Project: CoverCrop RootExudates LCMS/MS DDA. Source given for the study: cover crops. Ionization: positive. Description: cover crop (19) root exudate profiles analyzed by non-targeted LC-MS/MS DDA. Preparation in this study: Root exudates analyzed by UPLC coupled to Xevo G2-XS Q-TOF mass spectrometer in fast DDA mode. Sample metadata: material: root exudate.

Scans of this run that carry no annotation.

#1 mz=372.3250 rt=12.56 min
372.3251 999
356.2632 602
314.2164 388
271.1707 490
267.0096 612
245.1418 408
244.1491 490
243.1089 438
237.1082 398
229.0756 337
193.0739 581
161.0452 337
131.0907 306
95.0914 469

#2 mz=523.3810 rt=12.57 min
488.4206 671
455.3452 861
421.1839 465
399.2875 999
385.2732 413
350.9634 413
313.1050 568
267.0598 413
210.1511 482
196.0962 448
171.1011 620
165.1671 654
137.1367 568
121.1028 568

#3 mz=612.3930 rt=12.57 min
582.2249 377
571.1030 377
553.3864 377
552.9932 999
550.3077 358
500.7541 415
477.2933 377
463.3425 396
427.1568 377
344.9031 679
331.2194 377
239.8585 584
188.0960 377
99.0505 377

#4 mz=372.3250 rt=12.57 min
372.3279 999
330.9658 250
267.1065 200
267.0713 500
267.0123 483
266.9913 350
243.1793 225
200.2140 541
182.1029 225
165.0938 325
151.0876 358
119.0867 250
103.0397 200
95.0846 341

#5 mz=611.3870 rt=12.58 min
601.0583 999
581.3098 799
570.2089 965
555.3743 899
489.2143 766
449.1430 766
441.2007 832
437.9403 799
370.4022 699
356.0756 732
335.1791 932
302.2633 999
289.1380 766
257.1796 699

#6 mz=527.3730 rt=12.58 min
500.2996 376
495.2413 434
494.1647 376
487.2491 999
464.2390 492
445.8031 883
427.2789 376
398.2240 347
375.0150 347
328.1723 478
249.0937 362
177.1139 362
109.0948 391
89.0588 565

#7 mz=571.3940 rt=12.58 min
524.1871 999
464.1101 500
409.1059 450
373.2321 475
317.1404 724
293.2057 500
218.0487 450
189.0887 574
178.1097 475
177.1232 500
138.1028 599

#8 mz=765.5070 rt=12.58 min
765.4964 999
737.0143 406
725.5304 250
602.7613 109
598.3500 146
597.4889 297
554.2041 156
526.1868 109
471.0214 115
443.3385 203
287.1230 104
281.2655 156
239.2011 125
217.0787 120

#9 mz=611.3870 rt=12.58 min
598.8730 415
566.4506 400
553.3880 784
502.3728 507
464.2604 446
435.2673 369
408.1133 999
390.2637 384
386.3495 584
356.0826 477
313.1993 815
268.8677 461
160.9799 384
146.0007 384

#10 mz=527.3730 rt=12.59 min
498.2021 999
497.1680 285
458.2779 333
427.3112 392
398.2504 297
385.0366 297
371.8079 392
319.2181 274
243.0917 357
200.8640 464
178.0837 309
136.0767 262
133.0925 523
99.0828 333

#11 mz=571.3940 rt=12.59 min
486.4617 290
443.6979 442
443.2795 314
423.8977 302
370.3559 442
352.2322 999
349.1615 290
281.3026 279
177.1199 279
173.1368 256
168.1156 348
145.0535 256
134.1014 290
133.0912 337

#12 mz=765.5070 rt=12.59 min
765.5149 999
758.2081 46
757.0497 94
736.5220 72
719.3558 23
651.4788 24
611.4001 48
598.3381 24
518.9832 48
381.3292 22
336.9754 22
331.0972 23
288.1293 22
284.2815 28

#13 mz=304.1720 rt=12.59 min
289.1771 146
288.1781 90
274.1646 233
270.1272 99
261.1508 347
261.1310 115
258.0900 99
243.0993 367
243.0906 999
241.8013 112
231.0859 118
216.0809 105
204.0855 87
91.0589 152

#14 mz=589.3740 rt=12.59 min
552.3753 349
548.4042 999
545.2311 504
543.4457 427
527.1320 349
489.8376 323
473.2395 620
461.2645 323
454.2764 323
450.0687 569
400.2043 414
327.2254 414
183.0744 517
133.0888 388

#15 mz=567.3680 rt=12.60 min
547.3765 551
536.3519 423
536.3104 333
519.0532 359
479.2959 423
348.1773 346
335.2088 635
325.1729 922
313.2952 359
251.8755 346
239.8568 333
163.0042 999
125.0824 307
123.9430 640

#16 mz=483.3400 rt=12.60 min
455.4197 700
443.2238 400
442.3273 819
442.3074 400
415.2862 639
407.4731 420
393.2218 999
329.1846 660
274.1395 979
245.9940 420
243.0861 400
142.1616 480
140.9609 800
134.0867 400

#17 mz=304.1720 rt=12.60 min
274.1703 179
274.1149 176
262.1616 304
259.0944 144
255.1048 187
248.1502 109
243.0994 999
243.0876 550
231.0940 121
219.0745 98
216.0749 152
206.0938 121
147.0059 113
142.9680 98

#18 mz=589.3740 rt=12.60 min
571.4709 804
548.3235 739
528.1913 652
457.4642 695
368.2358 630
344.1676 587
291.1604 890
263.2163 652
250.1799 673
250.1671 587
223.0970 760
217.0892 608
130.1034 999
115.0762 565

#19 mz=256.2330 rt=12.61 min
230.1128 813
229.0942 837
217.0729 999
212.0625 558
203.0896 558
175.0881 488
144.1362 860
135.1128 535
130.0693 813
120.9878 674
93.0691 535
88.0771 465
67.0560 651
56.0546 651

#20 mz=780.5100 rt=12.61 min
762.4583 631
720.9033 525
718.3742 683
718.3215 657
688.4844 736
676.3252 525
646.4182 657
368.8197 631
324.1020 500
286.1276 999
284.0641 525
235.0550 525
221.1468 631
111.1181 920

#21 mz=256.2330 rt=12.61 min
213.1499 511
211.0478 821
209.2625 555
183.0510 488
161.0769 710
145.0880 577
130.1283 599
128.0561 577
114.0953 555
111.0758 533
102.0923 533
93.0666 999
83.0922 488
57.0694 466

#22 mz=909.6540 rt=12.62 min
909.6461 999
907.9236 15
902.0973 17
881.5745 13
877.1116 32
849.3215 12
819.2413 22
775.9989 13
758.9741 23
735.0438 25
634.1307 13
594.9509 12
427.1916 15
426.7741 14

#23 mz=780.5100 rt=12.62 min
780.5189 999
776.5808 25
721.4881 24
699.8988 18
690.2932 27
629.0758 31
627.2572 18
563.5120 21
562.1639 20
491.3800 26
359.1827 21
352.2236 52
208.1448 91
186.1144 18

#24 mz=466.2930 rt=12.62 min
426.2997 999
425.3209 436
425.3109 707
425.2764 727
406.2349 490
392.2280 745
385.3600 963
357.2023 599
354.0458 472
218.1012 999
203.0609 436
139.0320 454
133.0877 509
103.1264 745

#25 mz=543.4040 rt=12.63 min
487.4044 532
463.2325 467
457.3824 616
443.8094 574
417.7582 510
405.2061 659
396.2993 872
384.2237 786
371.2835 574
321.1914 489
290.2093 999
216.0779 467
195.0586 702
162.9949 786

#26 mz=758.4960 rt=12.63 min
758.5046 999
754.0114 19
713.5735 16
666.1858 17
661.3997 23
471.2497 27
418.2866 37
385.0565 19
250.1834 21
195.0144 17
184.0821 34
184.0712 27
175.0466 15
159.1433 22

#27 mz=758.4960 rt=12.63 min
758.5023 999
644.4023 27
640.4550 29
559.2650 31
554.1328 35
377.7645 23
280.1101 25
278.1785 26
233.0503 26
208.1671 27
184.0808 35
184.0694 33
179.1207 86
104.1175 25

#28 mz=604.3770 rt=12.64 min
599.7972 568
538.9251 613
486.7415 568
465.2474 477
433.2654 704
369.1523 454
352.9633 545
329.2340 454
292.1921 931
265.1600 477
235.1489 999
209.1116 454
152.1075 545
151.0855 477

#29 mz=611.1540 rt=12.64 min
563.3464 250
417.2927 293
413.3125 282
356.0798 999
355.0696 456
341.2499 412
341.1661 293
281.0564 239
266.9956 228
223.0656 271
208.8924 261
207.0392 271
168.1408 261
149.0511 793

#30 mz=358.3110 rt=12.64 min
341.0326 581
341.0154 999
340.1284 325
326.9666 418
324.9895 360
317.2805 255
317.2084 395
273.1875 325
273.1111 337
268.0793 314
220.1833 232
157.0645 337
108.9930 232
80.0558 430

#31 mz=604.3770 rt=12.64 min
565.3580 585
532.3984 585
519.1035 512
496.3265 512
493.2764 585
457.8444 487
453.7924 853
442.1670 999
402.7959 853
390.2727 560
385.2451 682
368.0984 512
192.1459 926
132.0811 707

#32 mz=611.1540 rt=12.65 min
600.8022 428
593.3134 428
591.3929 428
581.3156 387
519.2687 632
385.1932 408
355.0977 469
355.0805 999
341.0124 428
281.0562 510
279.2166 387
261.1502 795
160.0823 530
117.0864 408

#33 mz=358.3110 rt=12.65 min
358.3139 431
341.0320 316
327.9824 358
324.9895 252
300.2695 274
247.1010 305
229.2075 326
228.0440 274
213.0484 999
208.0321 231
152.0746 284
138.9971 210
116.0587 252
73.0512 284

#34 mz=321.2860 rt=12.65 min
135.1168 508
121.1003 436
109.1027 736
107.0838 223
97.1046 259
97.0981 334
95.0874 999
93.0706 399
83.0894 321
83.0833 223
81.0756 465
81.0696 250
69.0720 325
67.0540 250

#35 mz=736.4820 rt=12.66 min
736.4825 999
695.3127 31
637.7244 92
614.8315 28
609.9866 49
609.3334 33
588.0614 26
583.8721 121
580.9687 27
569.2206 27
545.3245 28
506.3167 26
504.3217 36
161.1270 28

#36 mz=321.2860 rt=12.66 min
149.1323 251
135.1177 437
123.1175 166
121.1003 336
111.1174 171
109.1023 727
107.0857 264
97.1004 453
95.0854 999
93.0713 264
83.0863 552
81.0753 259
81.0699 648
69.0714 533

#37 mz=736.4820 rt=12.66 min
730.6262 377
723.4738 415
695.3763 773
694.4807 660
678.4387 547
607.4655 433
606.4470 999
453.3771 603
416.3163 415
382.2134 396
371.1217 415
269.1492 566
221.1102 452
117.0930 452

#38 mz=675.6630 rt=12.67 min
339.3466 151
338.3419 999
322.3199 43
321.3163 168
303.3063 83

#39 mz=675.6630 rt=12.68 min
339.3467 165
338.3419 999
322.3181 26
321.3301 36
321.3156 160
303.3063 84

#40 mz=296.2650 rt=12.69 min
280.1173 729
180.0990 859
160.0855 514
128.1167 644
121.1052 866
111.0839 691
109.1072 962
107.0839 766
95.0939 663
95.0831 604
93.0779 999
83.0866 945
69.0730 644
67.0602 673

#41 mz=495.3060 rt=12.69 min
384.2081 197
383.2062 999
337.2172 25
337.2041 23
327.1406 23
323.1848 41
309.1415 21
271.0802 133
263.1276 20
253.0714 27

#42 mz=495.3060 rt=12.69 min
455.3469 24
449.2072 21
384.2067 141
383.2039 999
337.2030 37
327.1346 22
309.1276 28
281.1383 26
271.0823 127
237.1618 34

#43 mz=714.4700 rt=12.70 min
714.4776 999
682.3593 12
679.6202 11
655.5523 11
643.9421 24
621.2913 12
539.4337 13
483.3862 12
425.0995 16
323.1124 18
295.2292 15
276.2061 37
250.1437 13
156.0896 13

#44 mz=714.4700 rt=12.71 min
714.4774 999
709.6301 11
685.6237 15
685.2054 16
683.3461 11
675.3030 15
608.5967 13
602.2097 23
546.3234 10
545.2536 10
492.2781 10
450.3538 12
432.3619 17
405.8845 12

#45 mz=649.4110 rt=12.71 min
649.4176 999
592.5145 98
587.4414 42
573.3423 40
521.3147 42
481.1361 42
456.1125 42
407.3057 46
370.2285 59
357.4342 52
348.7786 52
295.1557 42
233.1720 42
59.0536 65

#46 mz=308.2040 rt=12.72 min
290.2191 475
279.1982 426
279.1153 442
268.1128 442
237.0620 999
236.1519 573
205.1206 442
181.9631 442
179.1080 704
163.1068 507
145.0978 540
113.1050 507
98.9828 622
95.0870 426

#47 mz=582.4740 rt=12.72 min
574.0289 276
555.3530 276
553.3260 563
469.1554 264
404.2183 264
385.9805 253
358.9747 758
352.2471 253
345.0287 333
308.1575 333
252.2055 505
241.1017 299
221.1581 999
170.1235 241

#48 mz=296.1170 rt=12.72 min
282.1228 397
281.1211 307
269.0163 487
266.1036 999
256.2732 666
254.0979 500
237.1620 640
214.1333 679
214.1249 564
210.1339 371
206.0819 359
109.0223 295
97.0684 269
95.0452 346

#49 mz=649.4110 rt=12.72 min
645.2804 511
641.4016 465
633.3246 534
609.0380 836
584.4467 813
513.1418 441
432.2207 558
390.2308 488
335.2208 558
301.2699 999
286.9989 488
216.9268 511
166.0913 952
117.0899 465

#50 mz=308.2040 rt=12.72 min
290.2122 999
280.2014 540
263.1317 702
262.2131 648
238.1611 513
220.0415 540
217.0865 756
196.1155 594
191.0254 567
183.1416 513
123.0829 810
99.0448 540
98.9829 540
57.0696 648

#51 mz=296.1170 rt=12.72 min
282.0675 344
281.1347 999
281.0499 282
255.1210 302
250.0761 584
240.1799 282
240.0905 709
137.0676 271
136.0849 709
133.1066 386
109.1065 532
100.0788 240
94.0367 240
81.0700 480

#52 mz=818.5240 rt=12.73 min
818.5227 999
788.3494 14
762.5198 23
732.6688 15
702.4570 16
664.6041 14
636.5892 13
535.3539 18
517.8298 14
498.8547 14
386.2163 13
348.2861 16
257.1118 19
251.1839 12

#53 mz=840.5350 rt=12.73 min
840.5353 999
800.0428 32
796.1063 31
792.9684 48
782.5152 39
756.9747 32
521.3184 32
510.3828 25
497.3268 23
417.1939 30
387.2691 25
255.2324 76
199.1638 26

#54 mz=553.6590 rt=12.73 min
513.3364 464
424.4056 482
394.9346 500
385.1663 428
377.1310 981
327.2113 393
327.1142 393
313.6877 500
309.0461 999
292.2988 428
173.1405 393
161.1326 464
139.1157 393
133.0921 393

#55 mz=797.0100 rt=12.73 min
797.0123 999
789.0007 14
698.2049 18
697.5697 14
687.3629 13
671.4653 12
651.9007 13
594.5920 12
421.3334 13
412.2905 22
368.8793 12
251.1465 14
213.0965 17
184.0820 13

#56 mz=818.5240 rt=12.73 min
818.5284 999
788.4079 20
781.4594 22
775.7820 10
769.4250 12
647.2185 11
643.3712 12
546.7964 10
447.0906 10
435.2246 10
435.0251 10
319.1501 13
278.1729 12
161.0784 12

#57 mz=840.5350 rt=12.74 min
840.5286 999
832.9559 65
825.7454 62
755.5636 68
726.4414 87
640.4773 68
605.3554 62
547.9131 56
456.9560 70
412.9678 59
377.3258 85
349.2426 104
160.0701 62
133.0919 189

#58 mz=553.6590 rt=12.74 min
523.2638 375
513.1182 328
510.1534 328
509.3745 359
406.2943 343
397.2004 437
389.3259 422
377.8818 328
353.0563 515
341.1433 999
295.0925 375
271.1358 312
205.1561 343
87.0459 422

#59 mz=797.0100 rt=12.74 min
797.0094 999
770.5305 30
768.3951 25
766.8115 22
700.7122 31
677.4323 21
676.8337 28
645.1978 24
558.2479 35
478.0433 21
392.8813 19
359.7508 34
342.9196 29
160.0780 25

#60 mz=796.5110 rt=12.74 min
796.5153 999
787.4995 7
781.4380 7
733.9036 13
726.6554 8
700.3204 6
699.6871 9
673.6993 8
666.4651 10
660.0183 7
570.6935 9
542.2542 9
244.1495 10
210.1153 7

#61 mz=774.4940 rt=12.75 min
774.5011 999
751.9557 7
744.4542 6
707.5152 6
705.5443 6
563.7280 6
433.0137 7
428.2029 7
371.4572 9
305.1383 16
266.1734 6
221.1446 10
209.0255 5
87.0491 7

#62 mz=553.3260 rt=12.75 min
428.0475 434
425.1722 313
407.2999 361
407.2379 999
401.3810 253
378.2517 325
344.3465 325
327.1924 277
285.2384 253
277.1329 253
264.0901 265
248.1293 397
203.1852 397
105.0678 289

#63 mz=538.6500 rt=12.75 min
498.2845 819
451.3508 999
414.3436 579
413.3260 540
303.9434 660
283.1843 599
265.1703 500
227.1874 480
192.1429 760
182.1179 520
175.1401 440
133.0821 740
124.0742 540
99.0770 460

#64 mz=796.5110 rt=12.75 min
796.5153 999
767.0078 8
735.4279 9
703.2900 7
691.7603 11
689.5641 9
679.3585 9
676.9005 8
613.7083 15
568.4211 7
566.1501 7
479.5237 7
431.1897 10
323.9326 8

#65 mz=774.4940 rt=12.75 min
774.4999 999
692.3243 14
539.1771 7
530.5966 11
173.1257 6

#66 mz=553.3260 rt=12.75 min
525.2937 486
523.2263 486
412.1248 540
325.3040 513
309.0816 486
296.9302 675
217.1196 540
215.0863 540
214.1352 999
177.1080 702
175.1405 513
89.0550 486

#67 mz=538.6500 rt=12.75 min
520.3475 488
500.5807 274
498.3058 333
498.2852 848
497.2851 999
493.3379 250
394.3629 250
341.1964 309
309.2621 262
275.2815 464
221.0813 250
173.0887 488
147.0021 440
146.9395 309

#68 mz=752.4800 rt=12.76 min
752.4881 999
237.1326 9

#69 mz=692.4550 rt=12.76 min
692.4561 999
663.3702 33
662.4014 42
649.9304 27
635.5175 26
584.7274 42
571.6907 26
568.3912 24
543.3104 28
493.3382 56
468.2335 24
389.3035 32
281.8498 24
277.2577 24

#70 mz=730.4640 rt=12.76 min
715.5307 534
701.2883 383
696.5184 410
667.2927 342
606.9319 999
589.5027 876
576.9049 424
573.4622 328
473.2665 397
428.4185 452
427.3177 383
133.0908 493
59.0506 438

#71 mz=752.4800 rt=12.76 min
752.4878 999
723.4138 10
393.3073 7

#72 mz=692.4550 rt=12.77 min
660.1509 299
634.9344 370
619.4110 327
540.1722 498
514.8759 441
479.4210 299
441.8432 412
414.2825 881
413.2726 739
349.2580 427
331.1766 512
301.0874 999
213.0500 583
205.0715 355

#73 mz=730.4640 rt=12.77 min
730.4734 999
696.4973 5
544.1605 5
502.3120 7
479.7731 6
475.0789 7

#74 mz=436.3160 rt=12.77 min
396.3138 51
395.3311 58
395.3000 84
381.1653 119
307.0651 80
292.0021 74
284.1638 80
264.1597 70
183.0056 54
172.0407 188
155.0372 52
149.0295 787
149.0217 999
121.0347 54

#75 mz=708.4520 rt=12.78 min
708.4624 999
677.3929 6
631.6360 6
607.8041 7
533.2582 8
414.3719 6
213.1514 6
97.1039 12

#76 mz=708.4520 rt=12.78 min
708.7361 5
708.6810 6
708.4592 999
708.3538 6

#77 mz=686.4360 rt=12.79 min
659.2101 363
428.2510 999
177.1097 772
108.0921 490

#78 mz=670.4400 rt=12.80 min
666.1372 480
639.3334 538
630.5701 461
583.7693 480
564.2469 845
523.9026 461
505.1829 519
415.2003 538
327.1234 461
318.9060 999
298.1655 423
260.0927 519
176.1364 576
133.0871 596

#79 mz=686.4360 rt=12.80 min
686.4467 999

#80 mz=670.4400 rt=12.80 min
642.4213 999
512.3611 571
453.3256 350
395.4276 389
319.1598 493
121.1100 337

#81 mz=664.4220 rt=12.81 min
664.4337 999

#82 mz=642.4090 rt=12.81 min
115.0812 999

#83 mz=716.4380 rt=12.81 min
716.4486 999
687.9683 25
686.9351 16
686.4505 35
674.5652 23
671.1880 24
525.2908 26
483.1704 15
343.1481 17
307.1545 26
236.1657 31
215.1274 15
177.1249 16
128.9560 17

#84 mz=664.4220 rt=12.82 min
664.4355 999

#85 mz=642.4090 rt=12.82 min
642.4227 999
642.3521 5
641.9299 23

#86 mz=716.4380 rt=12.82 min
699.3966 231
687.9625 520
687.4673 916
686.9598 999
635.3369 421
619.3956 248
610.9821 223
581.0501 619
578.9955 272
505.8404 223
190.0922 272
177.1246 239
133.0932 472
89.0655 710

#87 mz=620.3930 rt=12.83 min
603.4208 971
556.5762 661
102.0684 999

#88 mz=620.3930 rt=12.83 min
620.4716 12
620.4092 999

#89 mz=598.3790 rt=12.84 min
500.2133 742
487.4148 999

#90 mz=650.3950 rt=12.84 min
634.8702 337
620.9170 837
388.2757 391
300.9317 310
287.0150 297
286.1601 351
283.1630 378
177.1097 337
156.0452 378
150.0558 999
133.0865 939
117.0771 310
89.0615 310
87.0445 297

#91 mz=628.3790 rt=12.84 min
619.4755 216
582.1450 146
551.4799 166
417.2657 186
415.2716 356
352.7395 131
267.2126 442
177.1145 999
151.0936 201
133.0886 232
133.0818 181
118.0985 171
89.0609 226
71.0855 141
